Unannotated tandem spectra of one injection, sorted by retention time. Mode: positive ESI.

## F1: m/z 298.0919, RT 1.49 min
<peaks>
298.0910  100
296.1180  36
192.0270  33
262.0698  31
120.0776  25
296.1780  23
190.0722  23
265.1317  23
246.0768  20
264.0770  18
251.1251  18
156.0763  17
207.0612  17
128.0792  15
232.0586  15
164.0622  15
87.0440  15
260.0909  15
</peaks>

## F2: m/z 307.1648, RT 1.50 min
<peaks>
307.1621  100
245.0955  19
305.1620  19
265.1351  17
225.0973  17
130.0982  15
262.1163  14
287.0896  14
158.0915  13
244.1235  13
171.0954  13
216.1107  13
233.1004  13
267.1374  12
133.0372  12
246.0764  12
287.1841  12
305.1302  12
</peaks>

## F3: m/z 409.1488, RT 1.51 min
<peaks>
409.1451  100
166.0710  63
116.0689  17
407.1483  12
244.0787  11
182.0792  7
150.0545  7
165.0516  7
175.0775  7
206.0935  7
389.1842  6
390.1531  6
391.1011  6
407.2000  6
298.1066  6
150.0377  6
172.0758  6
174.0729  6
</peaks>

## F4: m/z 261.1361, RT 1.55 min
<peaks>
132.1034  100
218.0995  60
162.0199  55
158.0608  53
189.1199  53
183.0575  52
185.0748  51
255.1136  51
99.0832  48
162.0758  48
246.0782  48
86.0988  46
217.0948  45
254.1526  44
84.0825  43
189.0707  43
155.0804  42
155.1696  40
</peaks>

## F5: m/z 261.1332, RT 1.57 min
<peaks>
261.1302  100
86.0951  19
188.0673  14
84.0448  12
114.0703  12
132.1053  12
130.0686  10
200.0729  10
214.0934  10
214.0538  10
232.0762  10
222.0873  10
246.0784  10
136.0731  9
201.1076  8
82.0643  8
159.0840  8
191.0813  8
</peaks>

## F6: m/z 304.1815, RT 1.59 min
<peaks>
302.1611  100
304.1799  79
100.0750  68
302.1269  64
146.0809  61
215.1382  54
86.0960  51
259.1624  50
136.0732  49
85.0296  39
84.0818  38
104.0546  38
256.1004  36
205.0457  36
302.2036  36
286.1330  35
230.1091  34
129.1005  33
</peaks>

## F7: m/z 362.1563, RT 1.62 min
<peaks>
362.1515  100
201.1228  50
171.0915  41
231.0599  39
347.1221  39
360.1052  37
360.1887  32
215.0861  31
360.1509  31
86.0968  28
130.0845  28
156.0775  28
199.1828  28
316.1552  28
132.1021  26
343.1772  26
160.0717  24
299.1149  24
</peaks>

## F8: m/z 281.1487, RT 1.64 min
<peaks>
281.1488  100
147.0909  20
147.0451  10
188.0677  8
257.0579  8
266.0571  8
82.0219  7
261.1284  7
148.0764  7
263.1221  7
114.0574  7
234.1164  7
235.1073  7
261.0432  7
110.0702  6
113.0601  6
121.0233  6
179.1208  6
</peaks>

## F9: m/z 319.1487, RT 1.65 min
<peaks>
319.1483  100
277.1290  86
302.1223  38
86.0977  27
308.1741  25
301.1286  22
259.1127  20
290.1672  19
317.1585  18
317.1217  16
130.0871  15
116.0734  15
231.0790  13
211.0833  13
317.2143  13
303.1197  13
289.1038  12
84.0799  12
</peaks>

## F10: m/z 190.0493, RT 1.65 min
<peaks>
190.0512  100
162.0556  24
87.0439  21
166.0303  10
151.0441  8
157.0201  7
84.0794  6
139.9779  6
161.0231  6
172.0351  5
174.0412  5
116.0418  5
133.0651  5
140.0625  5
128.0527  5
149.0610  5
171.0225  5
119.0478  5
</peaks>

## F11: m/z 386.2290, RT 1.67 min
<peaks>
386.2244  100
384.1598  15
384.2189  13
219.0835  10
340.2154  8
339.1528  8
156.0787  8
368.1826  8
384.1223  8
181.0793  7
209.1278  7
165.0607  6
162.0572  6
110.0696  6
369.1651  6
243.1343  6
93.0574  6
384.6986  6
</peaks>

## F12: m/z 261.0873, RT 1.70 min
<peaks>
188.0727  100
170.0609  57
117.1089  18
255.1304  12
87.1000  10
143.0701  10
224.0485  10
145.0745  10
215.1472  10
168.0539  10
244.0571  10
158.0635  9
161.1294  9
190.0645  9
132.0937  9
163.0858  9
179.0901  9
216.1072  9
</peaks>

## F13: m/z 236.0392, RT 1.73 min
<peaks>
162.0557  100
144.0423  34
217.0689  24
204.0175  23
134.0609  22
221.0206  22
226.0107  18
148.0399  17
210.0449  15
118.0518  14
190.0461  13
190.1135  12
236.0359  12
133.0724  11
163.0600  10
198.0188  9
141.1042  9
168.0731  9
</peaks>

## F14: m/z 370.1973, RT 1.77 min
<peaks>
370.1943  100
368.1878  46
324.1907  30
368.1385  22
250.1086  17
175.1175  16
271.1541  16
308.1182  16
215.1438  15
245.1470  15
337.6727  15
167.0691  15
114.0702  14
120.0797  14
130.0831  14
198.1604  14
129.1040  13
152.8580  12
</peaks>

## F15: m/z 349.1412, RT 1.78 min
<peaks>
349.1411  100
114.0654  74
332.1154  66
206.1139  62
347.1972  61
156.0764  54
129.1010  45
207.1219  41
190.0492  37
347.1408  36
343.1514  35
208.0424  34
314.0780  34
172.0471  34
266.1553  34
149.0675  32
248.1440  32
115.0480  31
</peaks>

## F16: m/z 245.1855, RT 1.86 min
<peaks>
245.1833  100
86.0980  43
227.0854  18
129.1013  14
151.1125  14
132.0977  13
218.0545  12
133.0326  12
168.9918  12
217.0938  12
229.1297  12
163.1078  11
209.1021  11
130.1040  11
137.0458  11
156.0824  11
107.1004  10
144.0068  10
</peaks>

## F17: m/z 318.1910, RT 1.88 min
<peaks>
318.1902  100
316.1683  55
187.0742  34
114.0685  31
303.1452  27
312.1783  26
316.2160  26
311.1570  22
241.1052  22
316.0916  22
120.0797  21
115.0724  21
130.0850  21
230.0756  21
246.0540  20
270.1470  19
151.0445  18
157.0766  18
</peaks>

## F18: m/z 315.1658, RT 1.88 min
<peaks>
114.0651  100
315.1671  77
253.1142  19
313.1624  17
278.0997  16
166.0594  15
313.1322  11
313.1165  11
236.0907  10
188.0719  8
148.0626  8
270.0688  8
130.0837  8
115.0658  8
142.0645  7
296.1228  7
208.0963  7
189.0993  7
</peaks>

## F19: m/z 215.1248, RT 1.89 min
<peaks>
215.1227  100
141.0581  10
182.1009  9
206.0589  8
186.1154  7
172.0959  7
169.1268  6
136.0692  6
154.9994  6
168.1430  6
159.1149  6
173.0833  6
130.0657  6
163.0518  6
143.1175  5
194.1945  5
128.0484  5
157.0986  5
</peaks>

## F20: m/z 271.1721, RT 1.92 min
<peaks>
191.0694  100
271.1718  56
107.0490  30
189.1305  24
155.1170  20
150.0660  18
229.2009  18
165.0915  14
112.1101  13
163.0702  9
192.0728  9
147.0427  7
250.1684  7
135.0460  6
129.1408  4
206.1179  4
</peaks>

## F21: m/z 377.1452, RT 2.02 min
<peaks>
375.1653  100
375.2008  94
243.0935  80
295.1292  64
164.0771  55
196.9136  49
362.1652  49
363.1830  49
216.0743  48
257.1262  46
368.6878  46
195.0904  45
101.1009  44
131.0828  43
332.1612  43
363.0992  43
180.0884  42
350.6822  41
</peaks>

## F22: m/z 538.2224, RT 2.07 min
<peaks>
458.2665  100
538.2216  60
459.2645  33
222.1131  31
206.1186  26
294.2177  21
277.1921  19
310.2078  11
293.1859  9
536.2977  7
302.0701  7
292.2006  7
295.2231  6
223.1429  6
441.2367  6
536.1785  5
442.2440  5
129.1388  4
</peaks>

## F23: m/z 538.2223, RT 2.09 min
<peaks>
458.2638  100
538.2269  67
222.1113  27
459.2732  17
294.2162  16
147.0443  16
206.1155  15
536.2592  14
213.1194  13
277.1927  13
536.1241  10
136.0722  10
441.2424  8
535.2786  8
393.2845  8
167.0821  7
522.2134  7
191.0679  7
</peaks>

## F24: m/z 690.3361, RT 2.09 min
<peaks>
213.1246  100
690.3378  63
672.3326  17
329.1217  13
688.3307  13
478.2262  11
636.3021  10
347.1280  9
212.0753  8
460.2047  7
248.0966  7
283.1139  6
413.1810  6
673.3283  6
365.1367  6
637.3095  6
687.2891  6
424.1944  6
</peaks>

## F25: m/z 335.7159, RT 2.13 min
<peaks>
187.1412  100
298.1139  55
206.0911  38
334.1382  34
150.0640  32
101.0696  27
188.1509  27
299.1357  25
219.0993  23
124.0516  22
168.0784  21
256.1011  21
264.1125  20
318.1797  20
251.0672  20
280.0902  20
120.0780  19
185.1023  19
</peaks>

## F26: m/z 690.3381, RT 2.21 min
<peaks>
213.1228  100
690.3393  39
688.3197  24
248.0953  16
672.3315  15
329.1127  14
301.1157  13
214.1266  12
212.0737  10
673.3259  9
442.2017  9
266.0963  8
687.3548  8
129.1003  7
230.0816  7
298.1034  6
281.0905  6
580.1962  6
</peaks>

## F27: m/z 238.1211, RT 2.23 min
<peaks>
238.1228  100
194.0932  35
166.0738  20
191.0750  18
196.0859  15
210.1015  11
223.0270  11
194.0516  10
197.1642  10
157.1408  10
183.0616  10
151.0954  9
210.1366  9
222.1136  9
172.0207  9
181.0309  9
152.0602  8
203.0779  8
</peaks>

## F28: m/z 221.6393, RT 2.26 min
<peaks>
107.0490  100
206.1167  27
112.1158  8
121.0636  7
154.0369  7
147.1029  5
215.0641  5
108.0524  5
219.0653  5
179.1531  4
171.1460  4
180.0629  4
208.1217  4
220.1155  4
</peaks>

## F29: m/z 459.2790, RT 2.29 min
<peaks>
459.2783  100
222.1107  32
89.0597  29
441.2380  28
86.0966  27
131.0703  22
457.1748  22
457.2462  22
133.0809  21
177.1100  20
442.2439  20
415.2532  18
293.1024  17
220.1124  16
116.0695  16
129.1028  15
229.1567  14
245.1889  14
</peaks>

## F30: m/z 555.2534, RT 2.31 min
<peaks>
425.1859  100
555.2503  29
295.1269  27
147.0625  22
553.2430  20
552.2983  18
426.1884  17
278.0932  15
537.2575  15
441.1606  14
537.2363  13
195.1128  13
281.1534  11
116.0690  11
427.1943  11
492.7522  11
553.1900  11
426.1262  10
</peaks>

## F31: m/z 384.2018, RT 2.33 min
<peaks>
384.2035  100
116.0723  36
232.1151  31
382.2209  30
148.0783  23
140.0667  19
207.1523  19
292.1637  19
86.0967  19
369.1817  19
84.0795  18
367.1139  18
289.1078  17
331.2297  16
337.1909  15
130.0656  15
212.1231  15
373.1732  15
</peaks>

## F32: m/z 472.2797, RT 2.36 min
<peaks>
472.2765  100
206.1150  25
470.2361  17
240.1230  16
470.2779  15
255.0992  14
469.1743  14
236.1297  12
137.0573  12
469.3042  12
470.3243  11
177.0607  11
368.1761  11
470.7691  11
116.0741  10
463.1949  10
128.0720  10
469.6917  9
</peaks>

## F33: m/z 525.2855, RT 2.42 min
<peaks>
525.2860  100
523.2172  13
522.2868  11
213.1219  11
222.0980  8
136.0738  8
522.1989  8
499.2226  7
116.0708  6
175.1231  6
129.1053  6
296.1300  6
84.0807  6
228.1349  6
351.1422  5
106.0452  5
167.0806  5
445.2378  5
</peaks>

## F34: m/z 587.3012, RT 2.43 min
<peaks>
587.3069  100
585.2396  23
505.2634  19
584.3532  17
585.3279  16
584.1713  15
584.2839  14
408.1523  14
521.2419  14
531.1522  14
157.0804  14
554.2751  13
584.2471  13
585.1833  13
86.0910  13
213.1257  13
314.1257  12
116.0687  12
</peaks>

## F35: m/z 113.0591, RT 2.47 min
<peaks>
113.0589  100
113.0212  11
112.0381  7
112.9625  7
</peaks>

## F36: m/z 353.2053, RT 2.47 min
<peaks>
210.1130  100
353.2079  98
164.0709  81
126.0917  59
136.0766  30
175.0787  27
351.1776  26
197.1249  22
339.7643  21
86.0940  21
351.1562  21
225.1236  19
256.0903  19
134.0987  19
165.0545  19
289.1593  19
211.0918  19
219.1363  17
</peaks>

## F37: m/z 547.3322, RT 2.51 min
<peaks>
547.3321  100
89.0607  55
526.9918  33
544.2448  32
545.2332  31
544.7809  30
527.5000  27
133.0828  24
545.1453  23
114.0668  23
86.0962  21
406.2080  21
148.1148  20
435.2679  20
177.1057  19
544.9846  19
178.1185  19
221.1386  19
</peaks>

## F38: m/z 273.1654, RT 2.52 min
<peaks>
273.1653  100
223.1442  10
255.1250  10
267.1599  8
81.0328  7
114.0662  7
241.1058  7
271.1424  7
181.0875  6
268.9619  6
123.0395  6
141.0470  6
148.1147  6
217.0306  6
154.1596  6
105.0678  6
187.0293  6
257.1979  6
</peaks>

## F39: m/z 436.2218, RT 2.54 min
<peaks>
436.2281  100
348.1205  29
419.1985  26
291.0626  25
320.1283  24
224.0602  22
279.1424  21
434.2746  21
427.1451  17
145.0262  16
265.0828  16
312.1841  16
149.0475  15
86.0848  15
263.0722  15
157.0792  14
216.0989  14
226.1045  14
</peaks>

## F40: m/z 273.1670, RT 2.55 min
<peaks>
273.1668  100
86.0950  17
254.1782  15
158.1420  14
249.1451  14
202.0645  14
230.0958  14
190.9685  13
211.1225  13
85.0081  12
137.9889  12
237.1125  12
98.1036  12
84.0774  11
271.1543  11
217.0398  10
263.7382  10
266.0963  10
</peaks>

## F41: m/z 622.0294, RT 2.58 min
<peaks>
622.0296  100
620.2934  10
243.9380  9
188.0736  8
620.2162  7
401.1714  7
197.1222  7
539.9992  7
458.9809  7
619.2341  7
618.8154  7
619.2986  6
611.3198  6
393.9737  6
386.0597  5
450.2787  5
455.9905  5
556.7372  5
</peaks>

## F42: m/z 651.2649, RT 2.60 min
<peaks>
321.1432  100
303.1303  36
322.1490  28
635.2855  24
607.2659  23
570.2504  23
266.1649  21
353.1899  20
116.0720  19
648.2436  19
391.1696  18
649.2578  18
261.1237  17
175.1148  17
319.1353  17
136.0786  16
159.0897  15
632.1756  15
</peaks>

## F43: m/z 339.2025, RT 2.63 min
<peaks>
120.0811  100
166.0853  91
242.1983  44
337.1758  31
166.0573  28
129.0986  28
225.1701  27
131.0860  25
320.1541  22
322.2075  20
183.1470  20
141.1306  19
120.0644  19
313.1791  18
337.1199  18
179.0807  18
208.0951  17
304.1160  17
</peaks>

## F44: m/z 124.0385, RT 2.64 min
<peaks>
124.0371  100
120.9811  16
99.9484  13
122.0236  9
</peaks>

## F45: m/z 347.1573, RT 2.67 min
<peaks>
347.1563  100
203.1281  42
345.1131  30
181.0494  25
85.0641  22
329.1023  21
139.0411  20
330.2141  20
345.2274  18
173.0360  17
85.0297  17
291.1874  16
204.0628  16
163.0356  15
215.1813  15
327.1028  15
330.0992  15
105.0656  14
</peaks>

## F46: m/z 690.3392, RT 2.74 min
<peaks>
213.1221  100
690.3374  68
672.3215  22
329.1178  21
214.1266  19
442.2002  13
248.0945  13
636.2960  12
311.1070  12
230.0788  10
116.0698  9
212.0724  9
688.2713  9
687.3113  8
424.1930  8
687.3412  8
258.0731  7
460.2206  7
</peaks>

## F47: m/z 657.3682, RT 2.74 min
<peaks>
657.3681  100
655.3022  14
654.3105  8
655.2108  6
182.0840  6
650.3604  6
441.2081  6
531.1821  5
654.2642  5
215.1323  5
466.2235  5
181.0719  4
256.1459  4
341.1125  4
595.2358  4
161.0566  4
367.2714  4
654.6257  4
</peaks>

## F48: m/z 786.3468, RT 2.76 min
<peaks>
786.3434  100
273.1218  88
188.0715  79
306.1425  54
205.0963  51
318.1424  42
136.0773  32
290.1472  32
582.2514  24
159.0957  22
783.3331  22
146.0584  22
301.1261  22
768.3368  19
237.1248  18
374.1713  17
402.1615  16
265.1169  16
</peaks>

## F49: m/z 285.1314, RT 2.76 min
<peaks>
285.1297  100
102.0558  18
133.0636  18
257.2143  11
256.1683  9
283.0968  9
273.0861  8
244.9777  8
240.1969  8
243.2268  8
263.0828  8
239.1116  8
95.0485  7
187.0737  7
201.0555  7
213.1698  7
193.1212  7
130.0156  7
</peaks>

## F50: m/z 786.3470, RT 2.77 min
<peaks>
786.3453  100
306.1436  22
273.1263  19
582.2535  17
205.0926  13
606.2581  13
188.0726  12
481.2036  9
768.3408  9
783.2924  8
274.1272  7
342.1348  7
265.1115  7
136.0734  7
290.1443  7
469.2188  6
784.2785  6
583.2539  6
</peaks>

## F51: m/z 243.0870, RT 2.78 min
<peaks>
243.0872  100
197.0844  13
216.0782  10
181.0023  10
161.0982  9
198.0612  8
172.0777  8
230.0815  8
122.0586  7
121.0991  6
185.0468  6
224.0307  6
137.0950  6
237.0200  6
237.0782  5
187.0841  5
</peaks>

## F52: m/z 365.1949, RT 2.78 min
<peaks>
301.1774  100
365.1947  94
302.1795  47
271.1719  47
283.1707  44
329.1772  42
239.1761  38
347.1824  37
237.1633  35
363.1938  33
346.1776  28
165.0697  27
183.1132  25
179.0844  24
282.0803  24
243.1733  22
120.0794  21
159.1130  21
</peaks>

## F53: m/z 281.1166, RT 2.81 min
<peaks>
281.1151  100
107.0484  17
161.0593  11
239.1063  10
133.0664  10
187.0724  9
263.1082  9
279.0885  6
270.2388  5
224.0819  5
109.1038  5
276.8959  5
78.0390  5
261.0400  4
131.0499  4
226.1354  4
260.7255  4
95.0526  4
</peaks>

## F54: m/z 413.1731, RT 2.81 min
<peaks>
283.1097  100
395.1619  31
206.0791  20
149.0752  13
411.2389  11
371.0617  10
132.0478  9
136.0739  9
411.2026  8
164.0699  7
285.1130  6
261.1292  5
393.2741  4
150.0728  4
411.4823  4
</peaks>

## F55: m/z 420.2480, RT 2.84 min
<peaks>
420.2484  100
295.1638  11
277.1544  10
168.1027  6
259.1425  4
194.1050  4
291.1331  4
172.0441  3
418.1531  3
225.1064  3
195.1092  3
396.8580  2
410.1788  2
149.1185  2
304.1743  2
150.0928  2
316.6572  2
278.1598  2
</peaks>

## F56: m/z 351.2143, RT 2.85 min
<peaks>
351.2160  100
349.1968  40
315.2005  27
349.2568  26
157.0960  22
271.1693  19
336.1754  19
335.1853  17
297.1779  17
177.1158  16
317.2252  16
293.1328  15
335.2072  14
169.0978  14
122.1069  14
150.0522  14
166.0878  13
307.1954  13
</peaks>

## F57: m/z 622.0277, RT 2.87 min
<peaks>
622.0276  100
619.3109  12
413.9743  7
475.1746  6
331.9455  6
269.1191  5
539.9933  5
247.9313  5
441.2045  5
248.9869  5
301.1422  5
359.0905  5
320.0996  4
559.0205  4
619.2560  4
337.2641  4
577.2478  4
200.1433  4
</peaks>

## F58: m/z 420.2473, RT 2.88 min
<peaks>
420.2486  100
295.1649  12
168.0995  10
211.0804  9
418.2412  9
160.0593  8
208.0962  8
331.2092  8
380.7550  8
312.1328  8
418.2178  8
407.8447  8
293.1435  7
155.0896  7
151.0991  7
84.0823  7
262.1031  7
289.1262  7
</peaks>

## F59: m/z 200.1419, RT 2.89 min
<peaks>
200.1458  100
187.0653  15
176.0223  11
176.9694  11
176.0504  11
182.0966  8
122.1050  8
159.9383  8
159.0694  8
165.0869  8
197.0525  8
106.9920  6
158.0019  6
158.9582  6
177.9562  6
171.0994  6
</peaks>

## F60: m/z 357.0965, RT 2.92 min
<peaks>
357.0970  100
297.0767  36
181.0487  17
314.0775  12
269.0849  12
296.0613  9
223.0581  7
311.0861  7
120.0795  5
177.0523  5
239.0680  5
299.0786  5
354.9287  5
149.0611  5
161.0621  5
241.0776  5
355.2533  5
255.1198  4
</peaks>

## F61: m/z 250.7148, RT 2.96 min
<peaks>
233.1956  100
159.1156  83
242.2085  79
197.1351  64
133.0990  50
150.1731  50
143.0860  49
194.1523  49
145.1286  48
249.1950  45
88.0762  44
105.0618  42
218.1042  42
207.1493  39
109.1035  38
206.2310  38
229.0523  38
205.1067  36
</peaks>

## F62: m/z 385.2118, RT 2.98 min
<peaks>
385.2120  100
237.1604  68
220.1336  67
149.0600  16
121.0658  15
221.1351  6
238.1647  6
107.0496  6
219.1439  3
109.0553  3
383.2015  3
249.1002  3
383.1710  3
</peaks>

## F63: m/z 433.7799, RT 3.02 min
<peaks>
295.0977  100
313.1038  49
267.1026  44
225.0900  31
249.0915  24
296.0959  21
314.1080  15
432.2509  13
271.0953  13
331.1201  12
210.0682  11
221.0945  9
432.1633  9
269.1509  7
234.0646  7
285.1106  6
430.3344  6
239.1048  6
</peaks>

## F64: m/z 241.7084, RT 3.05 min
<peaks>
159.1160  100
233.1918  100
240.0887  95
152.1244  86
175.1464  74
226.1598  69
161.1268  62
119.0884  56
206.1260  53
123.0836  51
162.1504  51
145.1001  49
167.0711  49
187.1496  47
81.0610  45
146.1268  45
112.1111  44
199.1622  41
</peaks>

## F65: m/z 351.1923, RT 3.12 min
<peaks>
182.0794  100
164.0705  83
136.0751  48
317.2145  23
299.2049  17
253.1948  15
315.1901  14
351.1901  14
124.0735  14
165.0775  13
334.2216  11
105.0756  9
113.0617  9
183.0686  9
297.1816  8
299.1536  8
317.1667  8
233.1092  8
</peaks>

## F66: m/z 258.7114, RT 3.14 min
<peaks>
241.1970  100
250.2069  63
212.0774  62
236.2132  43
258.7143  39
251.2229  36
235.1499  31
242.2110  31
253.1951  31
113.0586  30
257.1305  30
218.1719  29
249.2076  29
121.0614  26
158.0846  26
217.1097  26
241.7966  26
129.0766  25
</peaks>

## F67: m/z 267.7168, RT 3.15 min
<peaks>
250.2129  100
187.1502  81
170.1407  71
258.7150  71
232.1927  68
241.2042  65
145.1031  60
219.1404  58
259.2121  57
264.1438  54
227.1482  53
196.1202  47
203.0841  44
110.0707  42
121.1000  42
220.1062  42
225.0886  42
228.1898  40
</peaks>

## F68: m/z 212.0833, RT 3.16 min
<peaks>
212.0840  100
205.0163  14
201.0959  10
190.1531  9
157.0676  8
204.1761  8
93.0566  7
121.0993  7
182.0154  7
102.9687  6
128.9878  6
147.0596  6
192.0891  6
179.1203  6
197.0994  6
134.1485  6
155.0549  6
161.0880  5
</peaks>

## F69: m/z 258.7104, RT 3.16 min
<peaks>
212.0842  100
250.2114  75
129.1372  67
249.2181  67
241.1945  57
149.1168  55
200.1211  49
159.0564  47
204.1589  44
213.1669  41
185.1312  40
193.0061  39
106.0929  37
182.1335  37
119.0896  36
151.0737  36
200.1607  36
238.1060  36
</peaks>

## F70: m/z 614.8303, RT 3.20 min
<peaks>
614.8300  100
589.2481  57
570.2308  53
588.2513  45
612.2619  44
519.4186  40
613.3074  35
291.1644  31
612.3632  31
612.1956  27
571.2425  25
159.0787  23
613.2063  23
535.4262  22
534.4212  20
86.0954  20
245.1854  19
611.3266  19
</peaks>

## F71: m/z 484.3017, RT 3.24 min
<peaks>
484.3013  100
482.2776  23
130.0649  17
465.1407  14
438.3040  13
482.2269  11
156.0807  10
233.1676  10
252.1819  10
86.0978  9
320.8017  9
315.2061  9
466.1647  8
481.2272  8
482.1954  8
254.1034  8
296.1104  8
181.1051  7
</peaks>

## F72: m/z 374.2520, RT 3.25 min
<peaks>
374.2528  100
372.2395  15
136.0625  13
147.1173  9
298.0956  8
355.0996  7
127.1097  7
313.0999  7
153.1270  6
213.0533  6
223.0270  6
161.1001  6
173.1329  5
135.1144  5
357.2551  5
215.1224  5
323.6515  5
171.1356  4
</peaks>

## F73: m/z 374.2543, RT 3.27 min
<peaks>
374.2511  100
135.1168  16
136.0630  14
298.0985  13
299.1012  8
372.2382  6
153.1252  6
297.1686  5
137.0591  4
359.1897  4
171.1333  4
339.2011  4
317.1326  4
136.1094  3
199.0962  3
356.0901  3
264.0572  3
85.0325  3
</peaks>

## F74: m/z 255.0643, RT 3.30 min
<peaks>
255.0626  100
199.0748  11
227.0597  8
152.0631  7
109.0658  7
112.9917  6
197.7999  6
246.1112  6
243.1796  6
164.0840  5
231.1146  5
236.1684  5
197.0455  5
171.0652  5
129.0655  5
161.0975  5
182.0719  5
207.0762  5
</peaks>

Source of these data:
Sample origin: Mus musculus
Mass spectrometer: Bruker impact HD (Q-TOF)
Material: feces
Time: embryonic day 17.5
Project: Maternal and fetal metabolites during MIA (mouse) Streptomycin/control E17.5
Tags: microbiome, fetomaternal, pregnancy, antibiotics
